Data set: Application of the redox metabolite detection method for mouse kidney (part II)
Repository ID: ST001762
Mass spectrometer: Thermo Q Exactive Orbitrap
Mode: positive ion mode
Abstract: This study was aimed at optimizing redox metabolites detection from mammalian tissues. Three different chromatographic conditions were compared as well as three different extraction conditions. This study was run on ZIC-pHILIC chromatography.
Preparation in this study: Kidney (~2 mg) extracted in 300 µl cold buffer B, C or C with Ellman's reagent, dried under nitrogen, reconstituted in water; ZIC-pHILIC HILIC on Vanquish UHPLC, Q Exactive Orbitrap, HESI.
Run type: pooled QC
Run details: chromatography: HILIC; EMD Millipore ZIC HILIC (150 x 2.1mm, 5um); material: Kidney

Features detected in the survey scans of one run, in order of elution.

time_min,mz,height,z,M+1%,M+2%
12.36,238.180,5.4e4,-,-,-
12.36,281.921,3.9e4,-,-,-
12.36,206.067,3.8e4,-,-,-
12.36,186.185,3.7e4,-,-,-
12.36,322.295,3.5e4,-,-,-
12.39,429.198,6.4e4,-,-,-
12.39,406.146,6.4e4,-,-,-
12.39,371.605,5.7e4,-,-,-
12.39,172.097,5.7e4,-,-,-
12.39,204.087,3.7e4,-,-,-
12.39,221.074,3.4e4,-,-,-
12.43,116.107,6.5e4,-,-,-
12.43,742.202,5.4e4,-,-,-
12.43,181.122,3.9e4,-,-,-
12.43,150.027,3.3e4,-,-,-
12.47,627.201,1.4e5,1,26,-
12.50,112.087,1.1e5,-,-,-
12.50,107.070,4.0e4,-,-,-
12.50,288.196,3.6e4,-,-,-
12.50,257.968,3.4e4,-,-,-
12.50,340.883,3.2e4,-,-,-
12.50,448.350,3.2e4,-,-,-
12.54,173.154,5.1e4,-,-,-
12.54,154.086,4.6e4,-,-,-
12.54,476.199,3.9e4,-,-,-
12.54,405.300,3.9e4,-,-,-
12.54,236.897,3.8e4,-,-,-
12.54,238.898,3.4e4,-,-,-
12.54,217.950,3.4e4,-,-,-
12.58,177.055,4.9e4,-,-,-
12.58,266.966,3.7e4,-,-,-
12.61,517.430,4.5e4,-,-,-
12.61,174.001,3.8e4,-,-,-
12.61,234.134,3.5e4,-,-,-
12.65,341.003,7.3e4,-,-,-
12.65,621.319,5.3e4,-,-,-
12.65,121.065,3.8e4,-,-,-
12.69,798.866,3.9e5,-,-,-
12.69,798.775,2.8e5,-,-,-
12.69,799.139,2.7e5,-,-,-
12.69,798.684,1.7e5,-,-,-
12.69,732.211,1.6e5,-,-,-
12.69,742.965,1.1e5,-,-,-
12.69,878.653,1.1e5,-,-,-
12.69,164.128,8.6e4,-,-,-
12.69,676.273,8.6e4,-,-,-
12.69,878.552,8.5e4,-,-,-
12.69,238.099,5.1e4,-,-,-
12.69,189.149,4.8e4,-,-,-
12.69,380.241,4.6e4,-,-,-
12.69,759.223,4.1e4,-,-,-
12.69,340.268,4.0e4,-,-,-
12.69,121.101,4.0e4,-,-,-
12.69,327.078,4.0e4,-,-,-
12.69,203.007,3.9e4,-,-,-
12.69,170.093,3.3e4,-,-,-
12.72,798.957,3.8e5,-,-,-
12.72,799.231,1.8e5,-,-,-
12.72,799.322,1.3e5,-,-,-
12.72,878.853,1.1e5,-,-,-
12.76,732.378,2.9e5,-,-,-
12.76,732.295,2.5e5,3,105,-
12.76,810.781,2.2e5,-,-,-
12.76,798.593,1.2e5,-,-,-
12.76,878.752,9.4e4,-,-,-
12.76,581.042,9.1e4,-,-,-
12.76,878.453,8.2e4,-,-,-
12.76,732.879,6.9e4,-,-,-
12.76,343.074,6.6e4,-,-,-
12.76,891.759,6.3e4,-,-,-
12.76,976.280,6.1e4,-,-,-
12.76,676.349,5.6e4,-,-,-
12.76,662.954,5.2e4,-,-,-
12.76,326.147,3.8e4,-,-,-
12.80,732.462,3.5e5,-,-,-
12.80,732.545,3.3e5,-,-,-
12.80,799.048,3.0e5,-,-,-
12.80,625.007,2.8e5,1,21,-
12.80,743.133,2.6e5,-,-,-
12.80,743.300,2.4e5,-,-,-
12.80,810.326,1.9e5,-,-,-
12.80,810.417,1.5e5,-,-,-
12.80,732.711,1.3e5,-,-,-
12.80,422.036,1.3e5,-,-,-
12.80,163.108,1.2e5,-,-,-
12.80,646.989,1.0e5,-,-,-
12.80,618.989,9.7e4,-,-,-
12.80,676.116,8.1e4,-,-,-
12.80,743.550,7.7e4,-,-,-
12.80,640.972,7.3e4,-,-,-
12.80,668.969,3.4e4,-,-,-
12.80,322.295,3.3e4,-,-,-
12.83,743.050,2.1e5,-,-,-
12.83,743.384,9.1e4,-,-,-
12.83,878.952,8.7e4,-,-,-
12.83,810.235,7.4e4,-,-,-
12.83,109.101,3.9e4,-,-,-
12.87,743.216,1.7e5,-,-,-
12.87,810.871,1.6e5,-,-,-
12.87,732.794,1.1e5,-,-,-
12.90,133.097,3.8e5,-,-,-
12.90,810.508,2.6e5,-,-,-
12.90,810.690,2.1e5,-,-,-
12.90,115.087,1.5e5,-,-,-
12.90,676.041,6.1e4,-,-,-
12.90,257.968,4.5e4,-,-,-
12.94,810.599,3.2e5,-,-,-
12.94,176.924,5.1e4,-,-,-
12.94,732.127,4.6e4,-,-,-
12.98,191.139,3.9e5,-,-,-
12.98,732.210,6.8e4,-,-,-
12.98,198.906,6.6e4,-,-,-
12.98,891.259,4.8e4,-,-,-
12.98,304.900,3.8e4,-,-,-
12.98,318.900,3.3e4,-,-,-
13.01,132.077,2.9e5,-,-,-
13.01,96.957,1.0e5,-,-,-
13.01,177.958,4.4e4,-,-,-
13.01,223.064,4.3e4,-,-,-
13.01,138.091,3.7e4,-,-,-
13.01,74.060,3.6e4,-,-,-
13.05,308.886,5.0e4,-,-,-
13.05,156.138,4.6e4,-,-,-
13.05,288.196,4.1e4,-,-,-
13.05,177.124,4.0e4,-,-,-
13.05,158.913,3.8e4,-,-,-
13.05,222.112,3.8e4,-,-,-
13.05,173.154,3.7e4,-,-,-
13.05,121.065,3.5e4,-,-,-
13.09,368.425,5.9e4,-,-,-
13.09,517.430,5.9e4,-,-,-
13.09,357.225,5.5e4,-,-,-
13.09,238.898,4.9e4,-,-,-
13.09,230.175,4.5e4,-,-,-
13.09,178.903,4.3e4,-,-,-
13.09,234.134,4.2e4,-,-,-
13.09,235.206,3.3e4,-,-,-
13.12,347.229,2.3e5,1,15,-
13.12,289.150,5.0e4,-,-,-
13.12,405.300,4.2e4,-,-,-
13.12,181.122,4.1e4,-,-,-
13.12,107.070,3.5e4,-,-,-
13.12,145.122,3.4e4,-,-,-
13.16,226.904,4.3e4,-,-,-
13.16,193.123,3.5e4,-,-,-
13.16,189.123,3.3e4,-,-,-
13.16,203.007,3.3e4,-,-,-
13.20,186.912,6.9e4,-,-,-
13.20,274.910,6.0e4,-,-,-
13.20,317.149,4.9e4,-,-,-
13.20,371.316,4.7e4,-,-,-
13.20,247.227,3.9e4,-,-,-
13.20,327.078,3.6e4,-,-,-
13.20,294.206,3.5e4,-,-,-
13.23,220.920,6.5e4,-,-,-
13.23,685.204,5.8e4,-,-,-
13.23,139.075,5.6e4,-,-,-
13.23,154.948,5.5e4,-,-,-
13.23,140.959,5.3e4,-,-,-
13.23,344.892,4.5e4,-,-,-
13.23,330.337,3.6e4,-,-,-
13.23,184.920,3.6e4,-,-,-
13.23,179.991,3.3e4,-,-,-
13.27,369.250,1.5e5,-,-,-
13.27,151.626,7.5e4,-,-,-
13.27,202.069,5.0e4,-,-,-
13.27,122.060,3.7e4,-,-,-
13.27,448.350,3.7e4,-,-,-
13.27,185.129,3.5e4,-,-,-
13.27,217.107,3.3e4,-,-,-
13.30,318.901,3.8e4,-,-,-
13.30,109.101,3.8e4,-,-,-
13.34,189.135,8.6e4,-,-,-
13.34,308.886,4.9e4,-,-,-
13.34,275.208,3.7e4,-,-,-
13.34,121.065,3.4e4,-,-,-
13.34,254.175,3.3e4,-,-,-
13.38,144.102,4.4e4,-,-,-
13.38,179.128,3.7e4,-,-,-
13.38,338.342,3.2e4,-,-,-
13.41,357.250,1.7e5,-,-,-
13.41,353.121,4.3e4,-,-,-
13.41,124.097,3.5e4,-,-,-
13.45,174.992,3.5e4,-,-,-
13.45,346.032,3.3e4,-,-,-
13.49,138.091,3.9e4,-,-,-
13.52,225.196,4.6e4,-,-,-
13.52,250.892,4.5e4,-,-,-
13.56,329.218,6.8e4,-,-,-
13.56,261.192,4.9e4,-,-,-
13.56,142.123,4.4e4,-,-,-
13.56,457.158,3.4e4,-,-,-
13.56,305.252,3.4e4,-,-,-
13.56,155.990,3.3e4,-,-,-
13.56,189.123,3.3e4,-,-,-
13.60,319.161,6.5e4,-,-,-
13.60,252.134,4.1e4,-,-,-
13.60,224.186,3.7e4,-,-,-
13.60,247.227,3.7e4,-,-,-
13.63,322.910,8.0e4,-,-,-
13.67,325.160,3.0e5,1,13,-
13.67,266.914,4.5e4,-,-,-
13.67,659.825,4.0e4,-,-,-
13.67,422.867,3.9e4,-,-,-
13.67,145.122,3.3e4,-,-,-
13.70,236.897,5.6e4,-,-,-
13.70,250.051,4.7e4,-,-,-
13.70,218.895,4.6e4,-,-,-
13.70,111.117,4.0e4,-,-,-
13.70,202.144,3.8e4,-,-,-
13.70,340.883,3.6e4,-,-,-
13.70,322.295,3.2e4,-,-,-
13.74,347.142,1.0e5,-,-,-
13.74,487.214,3.9e4,-,-,-
13.74,103.956,3.5e4,-,-,-
13.78,170.118,4.8e4,-,-,-
13.78,396.916,4.3e4,-,-,-
13.78,74.060,3.9e4,-,-,-
13.81,197.017,4.0e4,-,-,-
13.81,204.123,3.3e4,-,-,-
13.85,714.895,1.2e5,-,-,-
13.85,659.747,6.5e4,-,-,-
13.85,659.903,4.1e4,-,-,-
13.89,714.644,1.5e5,-,-,-
13.89,779.520,1.0e5,-,-,-
13.89,714.978,8.0e4,-,-,-
13.89,318.900,3.9e4,-,-,-
13.92,881.715,8.0e4,-,-,-
13.92,779.429,7.5e4,-,-,-
13.92,244.933,7.3e4,-,-,-
13.92,179.991,3.4e4,-,-,-
13.96,779.701,7.1e4,-,-,-
13.96,157.170,4.4e4,-,-,-
14.00,714.727,1.9e5,-,-,-
14.00,933.405,8.4e4,-,-,-
14.00,355.155,7.9e4,-,-,-
14.00,779.793,6.3e4,-,-,-
14.00,156.102,4.2e4,-,-,-
14.05,226.904,3.4e4,-,-,-
14.07,991.617,8.6e4,-,-,-
14.07,779.610,5.8e4,-,-,-
14.10,191.077,1.7e5,-,-,-
14.10,714.560,1.6e5,2,46,-
14.10,933.287,1.3e5,-,-,-
14.10,705.140,9.2e4,-,-,-
14.10,933.524,8.6e4,-,-,-
14.10,991.555,7.0e4,-,-,-
14.10,705.306,6.5e4,-,-,-
14.10,138.091,4.0e4,-,-,-
14.10,326.147,3.8e4,-,-,-
14.10,145.122,3.6e4,-,-,-
14.10,448.350,3.5e4,-,-,-
14.10,130.050,3.4e4,-,-,-
14.10,225.148,3.4e4,-,-,-
14.10,238.099,3.4e4,-,-,-
14.10,249.067,3.3e4,-,-,-
14.12,714.477,8.6e4,3,202,-
14.12,231.069,7.4e4,-,-,-
14.12,933.172,5.9e4,-,-,-
14.12,244.191,5.6e4,-,-,-
14.12,226.086,4.8e4,-,-,-
14.12,991.866,4.7e4,-,-,-
14.12,210.109,3.9e4,-,-,-
14.12,221.139,3.4e4,-,-,-
14.15,160.076,2.2e5,-,-,-
14.15,155.127,2.0e5,-,-,-
14.15,933.465,8.5e4,-,-,-
14.15,659.826,7.6e4,-,-,-
14.15,225.052,6.2e4,-,-,-
14.15,933.583,6.0e4,-,-,-
14.15,714.392,5.6e4,-,-,-
14.15,84.081,4.9e4,-,-,-
14.15,307.161,4.8e4,-,-,-
14.17,169.095,2.2e5,-,-,-
14.17,260.171,1.5e5,-,-,-
14.17,991.742,1.1e5,-,-,-
14.17,933.348,9.5e4,-,-,-
14.17,881.551,9.2e4,-,-,-
14.17,659.747,7.4e4,-,-,-
14.17,704.889,6.2e4,-,-,-
14.17,659.670,4.9e4,-,-,-
14.17,202.069,3.7e4,-,-,-
14.17,457.158,3.7e4,-,-,-
14.17,297.041,3.4e4,-,-,-
14.20,835.416,8.5e4,-,-,-
14.20,129.102,8.1e4,-,-,-
14.20,881.663,5.7e4,-,-,-
14.20,881.771,5.5e4,-,-,-
14.20,137.103,5.2e4,-,-,-
14.20,209.075,4.5e4,-,-,-
14.20,142.086,3.9e4,-,-,-
14.22,177.102,8.6e4,-,-,-
14.22,705.057,6.8e4,-,-,-
14.22,991.994,4.1e4,-,-,-
14.25,705.224,7.9e4,-,-,-
14.25,769.425,4.5e4,-,-,-
14.25,162.076,3.7e4,-,-,-
14.25,250.994,3.3e4,-,-,-
14.27,991.681,8.5e4,-,-,-
14.27,174.992,4.2e4,-,-,-
14.27,213.185,3.7e4,-,-,-
14.27,126.091,3.5e4,-,-,-
14.27,200.201,3.3e4,-,-,-
14.29,769.334,4.9e4,-,-,-
14.29,91.054,3.4e4,-,-,-
14.32,218.186,5.6e4,-,-,-
14.32,319.161,5.1e4,-,-,-
14.32,254.175,3.8e4,-,-,-
14.34,704.972,5.5e4,-,-,-
14.34,274.994,3.3e4,-,-,-
14.34,260.149,3.3e4,-,-,-
14.37,74.098,3.2e4,-,-,-
14.39,117.102,4.1e4,-,-,-
14.42,933.520,5.8e4,-,-,-
14.47,201.160,3.6e4,-,-,-
14.54,137.071,3.2e5,-,-,-
14.57,255.097,2.3e5,-,-,-
14.57,86.060,6.0e4,-,-,-
14.59,74.060,4.1e4,-,-,-
14.62,202.144,5.0e4,-,-,-
14.62,327.078,4.0e4,-,-,-
14.62,184.920,3.3e4,-,-,-
14.64,122.006,7.7e4,-,-,-
14.64,317.149,4.9e4,-,-,-
14.64,221.074,3.9e4,-,-,-
14.67,175.112,1.4e5,-,-,-
14.69,881.494,4.9e4,-,-,-
14.69,106.086,3.6e4,-,-,-
14.72,184.124,7.2e4,-,-,-
14.72,175.130,4.9e4,-,-,-
14.72,240.884,4.6e4,-,-,-
14.72,175.057,3.7e4,-,-,-
14.72,250.892,3.5e4,-,-,-
14.72,195.088,3.4e4,-,-,-
14.72,255.232,3.3e4,-,-,-
14.74,251.047,4.0e4,-,-,-
14.77,219.083,5.9e4,-,-,-
14.77,221.931,4.5e4,-,-,-
14.77,238.099,3.7e4,-,-,-
14.77,338.341,3.5e4,-,-,-
14.79,197.101,1.4e5,-,-,-
14.79,353.121,4.2e4,-,-,-
14.79,217.107,3.9e4,-,-,-
14.79,308.279,3.5e4,-,-,-
14.79,304.900,3.3e4,-,-,-
14.82,176.116,2.8e5,-,-,-
14.82,130.097,8.4e4,-,-,-
14.82,158.093,8.1e4,-,-,-
14.82,70.065,6.2e4,-,-,-
14.82,230.175,4.5e4,-,-,-
14.82,282.933,3.9e4,-,-,-
14.82,290.853,3.5e4,-,-,-
14.84,175.125,7.4e4,-,-,-
14.84,448.350,3.2e4,-,-,-
14.87,175.113,1.3e5,-,-,-
14.87,141.051,7.4e4,-,-,-
14.87,257.932,3.6e4,-,-,-
14.87,121.966,3.6e4,-,-,-
14.89,136.062,1.1e5,-,-,-
14.89,277.180,4.9e4,-,-,-
14.89,186.185,4.8e4,-,-,-
14.89,517.429,4.4e4,-,-,-
14.94,178.903,4.6e4,-,-,-
14.99,131.086,3.9e4,-,-,-
15.02,145.122,4.1e4,-,-,-
15.02,318.900,3.6e4,-,-,-
15.04,162.907,1.4e5,-,-,-
15.04,173.117,3.4e4,-,-,-
15.04,151.075,3.3e4,-,-,-
15.14,200.201,3.7e4,-,-,-
15.17,189.123,3.4e4,-,-,-
15.19,239.148,5.1e4,-,-,-
15.19,237.909,4.5e4,-,-,-
15.19,123.080,3.5e4,-,-,-
15.19,327.078,3.4e4,-,-,-
15.22,225.148,3.2e4,-,-,-
15.29,184.889,1.4e5,-,-,-
15.29,168.138,4.2e4,-,-,-
15.34,456.817,3.3e4,-,-,-
15.39,218.864,6.7e4,-,-,-
15.39,189.135,4.9e4,-,-,-
15.44,294.206,3.8e4,-,-,-
15.44,322.295,3.3e4,-,-,-
15.49,229.199,3.9e4,-,-,-
15.52,133.101,4.1e4,-,-,-
15.54,252.123,5.2e4,-,-,-
15.54,224.186,4.3e4,-,-,-
15.57,326.147,3.8e4,-,-,-
15.69,117.960,3.9e4,-,-,-
15.74,204.123,3.9e4,-,-,-
15.77,195.138,3.4e4,-,-,-
15.82,152.016,3.5e4,-,-,-
15.87,100.024,5.2e4,-,-,-
15.87,173.117,3.6e4,-,-,-
15.89,346.032,4.1e4,-,-,-
15.89,544.457,3.3e4,-,-,-
15.92,195.088,3.6e4,-,-,-
15.94,227.200,3.3e4,-,-,-
15.97,539.164,3.9e4,-,-,-
15.97,448.350,3.3e4,-,-,-
